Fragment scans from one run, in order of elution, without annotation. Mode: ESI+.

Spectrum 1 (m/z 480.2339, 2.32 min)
strong (>30%): 480.234
medium (5-30%): 117.069 223.064 281.049 452.249
weak (<5%): 115.054 207.034 270.130 297.078 355.068 360.172 361.186 371.098 374.185 374.211 375.947 444.035 463.135

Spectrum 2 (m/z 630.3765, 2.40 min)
strong (>30%): 531.277 630.380
medium (5-30%): 397.203 595.127
weak (<5%): 100.119 570.165

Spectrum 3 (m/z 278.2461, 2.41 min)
strong (>30%): 98.976 158.012
medium (5-30%): 159.029 218.036 218.073 243.159 261.254

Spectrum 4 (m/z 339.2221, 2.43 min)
strong (>30%): 321.216
medium (5-30%): 158.995 159.007 159.035 256.969 258.149 276.198 279.049 321.151 321.194 339.220
weak (<5%): 170.995

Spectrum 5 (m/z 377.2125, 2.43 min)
strong (>30%): 256.965 336.195
medium (5-30%): 98.980 317.018

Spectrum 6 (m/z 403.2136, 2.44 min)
strong (>30%): 403.211
medium (5-30%): 320.214

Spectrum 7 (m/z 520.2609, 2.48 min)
strong (>30%): 377.085 520.264
medium (5-30%): 352.235 377.108 399.979 433.143 503.223 503.247
weak (<5%): 147.022 321.023

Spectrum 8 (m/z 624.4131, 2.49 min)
strong (>30%): 624.418
medium (5-30%): 59.063 564.235
weak (<5%): 59.071 564.114 564.302

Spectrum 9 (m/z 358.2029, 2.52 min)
strong (>30%): 341.097
medium (5-30%): 152.064 181.065 256.965 358.200

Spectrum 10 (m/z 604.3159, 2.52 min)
strong (>30%): 74.103 321.217
medium (5-30%): 74.096

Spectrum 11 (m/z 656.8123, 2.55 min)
strong (>30%): 583.249 639.313
medium (5-30%): 527.188 581.245 582.245 637.305 656.811
weak (<5%): 526.186

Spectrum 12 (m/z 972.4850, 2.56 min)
strong (>30%): 637.307
medium (5-30%): 581.244 654.334 972.483

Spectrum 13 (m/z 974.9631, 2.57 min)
strong (>30%): 637.306 659.288 974.962
medium (5-30%): 581.242 638.310 639.315 640.311 654.334
weak (<5%): 655.336

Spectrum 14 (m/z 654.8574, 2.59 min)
strong (>30%): 581.246 637.308
medium (5-30%): 525.184 582.250 638.313
weak (<5%): 337.025

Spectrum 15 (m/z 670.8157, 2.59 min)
strong (>30%): 659.270 659.295
weak (<5%): 283.261 525.178 653.491

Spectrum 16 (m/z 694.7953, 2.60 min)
strong (>30%): 579.545
medium (5-30%): 694.799

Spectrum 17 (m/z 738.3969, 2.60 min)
strong (>30%): 102.127 581.245 637.315
medium (5-30%): 101.110 525.190 637.279

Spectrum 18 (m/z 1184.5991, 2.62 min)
strong (>30%): 531.277 1184.604
medium (5-30%): 548.305 637.302
weak (<5%): 397.202

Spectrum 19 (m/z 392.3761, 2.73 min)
strong (>30%): 149.024 150.028 392.373
medium (5-30%): 167.028 271.941 280.169 347.321 350.210
weak (<5%): 57.071 113.130 168.037 309.153 309.221 332.252 350.997 351.256

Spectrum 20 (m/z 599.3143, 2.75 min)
strong (>30%): 119.085 531.282 599.312
medium (5-30%): 69.046 69.053 133.066 263.128 390.926 397.201 411.188 455.144 531.236 539.180
weak (<5%): 235.162 341.014 581.164

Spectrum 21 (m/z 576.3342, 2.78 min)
strong (>30%): 531.274 576.332
medium (5-30%): 119.086 133.066 263.128 397.201 411.181

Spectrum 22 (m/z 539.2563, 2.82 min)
strong (>30%): 539.259
medium (5-30%): 159.081 175.014 231.076 483.195
weak (<5%): 91.060 107.050 115.053 131.050 131.083 133.063 141.068 144.057 253.122

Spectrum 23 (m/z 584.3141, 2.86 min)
strong (>30%): 483.188 539.255 584.317
medium (5-30%): 107.052 159.082 175.014 231.079
weak (<5%): 144.060 253.108

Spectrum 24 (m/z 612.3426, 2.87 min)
strong (>30%): 355.078 402.987 457.020 553.249
medium (5-30%): 74.099 282.060 297.084 357.076 417.030 487.061 553.280

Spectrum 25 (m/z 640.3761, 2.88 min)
strong (>30%): 640.378
medium (5-30%): 102.127
weak (<5%): 578.119 605.225

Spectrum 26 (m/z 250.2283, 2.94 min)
strong (>30%): 166.133 208.181 250.227
medium (5-30%): 124.084 208.197 209.079 233.169

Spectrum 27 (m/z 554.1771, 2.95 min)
strong (>30%): 223.061 281.052 355.069 371.106
medium (5-30%): 207.027 266.998 420.180 554.185

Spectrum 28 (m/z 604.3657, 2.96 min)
strong (>30%): 604.359
medium (5-30%): 74.098
weak (<5%): 531.276 587.310

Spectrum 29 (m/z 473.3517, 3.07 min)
strong (>30%): 473.258
medium (5-30%): 473.345 473.358
weak (<5%): 473.313

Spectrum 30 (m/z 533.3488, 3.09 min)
strong (>30%): 119.084 119.094 120.094 133.066 309.225 319.117

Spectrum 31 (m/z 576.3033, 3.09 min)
strong (>30%): 119.082 531.289
medium (5-30%): 133.063 135.082 397.198 531.257

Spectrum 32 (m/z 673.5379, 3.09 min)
strong (>30%): 329.243 673.535
medium (5-30%): 367.281 389.266

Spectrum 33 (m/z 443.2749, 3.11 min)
strong (>30%): 323.227 443.272
medium (5-30%): 309.215 341.233 383.240

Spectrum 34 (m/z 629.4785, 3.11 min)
strong (>30%): 629.476
medium (5-30%): 345.233 569.156

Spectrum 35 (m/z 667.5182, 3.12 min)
strong (>30%): 323.227 607.499 667.523
medium (5-30%): 309.212 383.249
weak (<5%): 88.112

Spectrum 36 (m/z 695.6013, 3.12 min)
strong (>30%): 351.309 580.541 695.603
medium (5-30%): 59.065 350.314

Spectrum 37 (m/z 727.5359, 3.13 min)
strong (>30%): 667.524
medium (5-30%): 309.209 323.228 383.247 443.274 607.501 727.533
weak (<5%): 383.234

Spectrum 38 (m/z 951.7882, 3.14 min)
strong (>30%): 607.488 667.500 667.524 951.782
medium (5-30%): 323.221 323.233 329.242 607.396 607.506 891.754 891.784

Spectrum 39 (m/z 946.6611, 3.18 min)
strong (>30%): 602.356
medium (5-30%): 602.390

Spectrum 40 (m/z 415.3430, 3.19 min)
strong (>30%): 151.069 309.282
medium (5-30%): 88.112 233.050 289.173 355.104 355.254

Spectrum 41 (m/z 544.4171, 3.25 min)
strong (>30%): 309.281 310.283 499.365
medium (5-30%): 199.094 482.239
weak (<5%): 111.044 527.401

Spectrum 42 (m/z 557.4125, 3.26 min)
strong (>30%): 497.257 557.417
medium (5-30%): 59.063 406.212 414.269 453.187 497.096 513.243 539.322
weak (<5%): 133.089 453.210

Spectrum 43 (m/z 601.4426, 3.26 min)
strong (>30%): 495.193 541.335 543.396 601.434
medium (5-30%): 59.066 416.261 481.208 539.178
weak (<5%): 59.061 133.085 583.432

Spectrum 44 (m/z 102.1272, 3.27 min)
strong (>30%): 60.048 102.130
medium (5-30%): 58.067 60.084 74.098

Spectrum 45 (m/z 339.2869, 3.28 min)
strong (>30%): 339.289
medium (5-30%): 98.975 158.996 219.014 227.082 256.961 278.910 279.044 321.263
weak (<5%): 84.083 159.041 179.112 195.078 196.101 218.941 219.052 238.113 256.162

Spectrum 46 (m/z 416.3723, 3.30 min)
strong (>30%): 88.112 356.127 399.250 399.352
medium (5-30%): 88.118 119.084 199.083 223.072 299.165 339.323 381.303 381.339 416.374
weak (<5%): 399.328

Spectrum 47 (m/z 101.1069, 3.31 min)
strong (>30%): 59.063 101.109
medium (5-30%): 60.049

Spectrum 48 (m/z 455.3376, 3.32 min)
strong (>30%): 123.121 414.272
medium (5-30%): 81.039

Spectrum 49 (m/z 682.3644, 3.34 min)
strong (>30%): 682.369
medium (5-30%): 307.120 531.279 665.354
weak (<5%): 637.344 665.307

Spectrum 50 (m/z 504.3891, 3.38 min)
strong (>30%): 309.278 504.395
medium (5-30%): 133.065 158.094 231.122 324.226 353.206 386.175 387.174 427.313 469.347 486.385 487.270
weak (<5%): 88.113 119.079

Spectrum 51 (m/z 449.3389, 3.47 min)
strong (>30%): 59.064 449.335

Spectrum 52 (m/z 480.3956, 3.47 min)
strong (>30%): 371.114 463.398 480.396
medium (5-30%): 445.350

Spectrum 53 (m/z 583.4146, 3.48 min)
strong (>30%): 565.384 566.250 566.271 583.411
medium (5-30%): 119.084 143.152 219.170 301.225 565.416 566.224

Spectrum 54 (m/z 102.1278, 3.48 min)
strong (>30%): 60.048 102.130
medium (5-30%): 58.070 60.083 74.098

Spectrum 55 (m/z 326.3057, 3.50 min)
strong (>30%): 88.116 309.199 309.229 309.276
medium (5-30%): 84.082 102.092 107.088 181.019 276.278 291.199 309.249
weak (<5%): 83.086

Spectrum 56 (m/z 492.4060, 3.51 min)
strong (>30%): 102.129 419.235 475.296
medium (5-30%): 251.049 307.111 355.006 363.159 363.175 363.192 397.087 411.093 415.318 429.367 451.318 457.172
weak (<5%): 447.376

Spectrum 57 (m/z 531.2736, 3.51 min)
strong (>30%): 119.085 531.279
medium (5-30%): 133.065 307.112
weak (<5%): 79.055 91.057 261.116 263.126 397.194 397.206

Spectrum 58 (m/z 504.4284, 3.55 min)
strong (>30%): 428.364 446.380
medium (5-30%): 165.088 321.278
weak (<5%): 327.291 353.222

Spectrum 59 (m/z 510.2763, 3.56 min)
strong (>30%): 510.283
medium (5-30%): 205.106 262.152 469.276
weak (<5%): 157.092

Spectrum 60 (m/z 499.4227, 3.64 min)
strong (>30%): 59.061 372.989 439.285
medium (5-30%): 59.071

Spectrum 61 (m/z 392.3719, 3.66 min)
strong (>30%): 149.024 150.027
medium (5-30%): 167.034 168.038 280.162

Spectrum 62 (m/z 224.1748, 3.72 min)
strong (>30%): 167.998 206.125 224.172
medium (5-30%): 91.054 123.047 141.102 149.032 150.033 150.042

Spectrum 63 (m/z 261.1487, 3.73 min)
strong (>30%): 98.976 99.981 140.001 159.032 160.037 201.027
medium (5-30%): 138.997 141.002 157.017 159.998 178.972 201.005 201.065 242.942
weak (<5%): 140.984 159.971

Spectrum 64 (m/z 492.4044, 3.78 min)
strong (>30%): 102.128 307.111 363.173 419.236 475.298 492.407
medium (5-30%): 251.049 369.009 397.079 411.092 475.182
weak (<5%): 415.316

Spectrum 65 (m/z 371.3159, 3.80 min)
strong (>30%): 59.064 266.997
medium (5-30%): 73.049 128.955 129.053 311.295 355.050

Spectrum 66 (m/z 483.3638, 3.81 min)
strong (>30%): 483.362
weak (<5%): 363.246 452.165

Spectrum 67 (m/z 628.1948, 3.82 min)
strong (>30%): 355.069 371.102 445.119 628.193
medium (5-30%): 207.031 223.061 266.998 281.051 297.087 341.021 429.096 593.160 611.161
weak (<5%): 611.175

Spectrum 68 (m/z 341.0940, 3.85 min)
strong (>30%): 341.095
medium (5-30%): 280.927
weak (<5%): 91.060 229.046

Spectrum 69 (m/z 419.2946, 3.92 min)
strong (>30%): 419.294
medium (5-30%): 109.065 149.021 327.227 365.318
weak (<5%): 123.076 169.106 173.137 205.156 211.138 222.910 227.144 227.190 275.168 336.257 356.978 359.284 383.334

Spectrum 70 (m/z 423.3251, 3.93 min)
strong (>30%): 423.321
medium (5-30%): 69.070 165.091 165.099 173.098 187.116 214.987 239.140 257.043 258.980 318.997 319.006 319.048 340.203 341.207 362.968 364.234 405.205

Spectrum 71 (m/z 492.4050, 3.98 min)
strong (>30%): 102.129 251.038 307.112 363.172 419.239 475.301 492.401
medium (5-30%): 101.113 397.052 397.078

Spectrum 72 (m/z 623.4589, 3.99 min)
strong (>30%): 623.459
medium (5-30%): 233.075 563.282
weak (<5%): 59.066 59.073

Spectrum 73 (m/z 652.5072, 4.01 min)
strong (>30%): 652.508
medium (5-30%): 88.113 635.370
weak (<5%): 261.100 261.113 262.116 565.416 635.291 635.394

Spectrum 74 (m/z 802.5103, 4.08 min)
strong (>30%): 59.064 740.290

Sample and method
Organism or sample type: Homo sapiens
Sample: treatment: vehicle control (untreated); material: white adipose tissue; method: positive ion mode
Data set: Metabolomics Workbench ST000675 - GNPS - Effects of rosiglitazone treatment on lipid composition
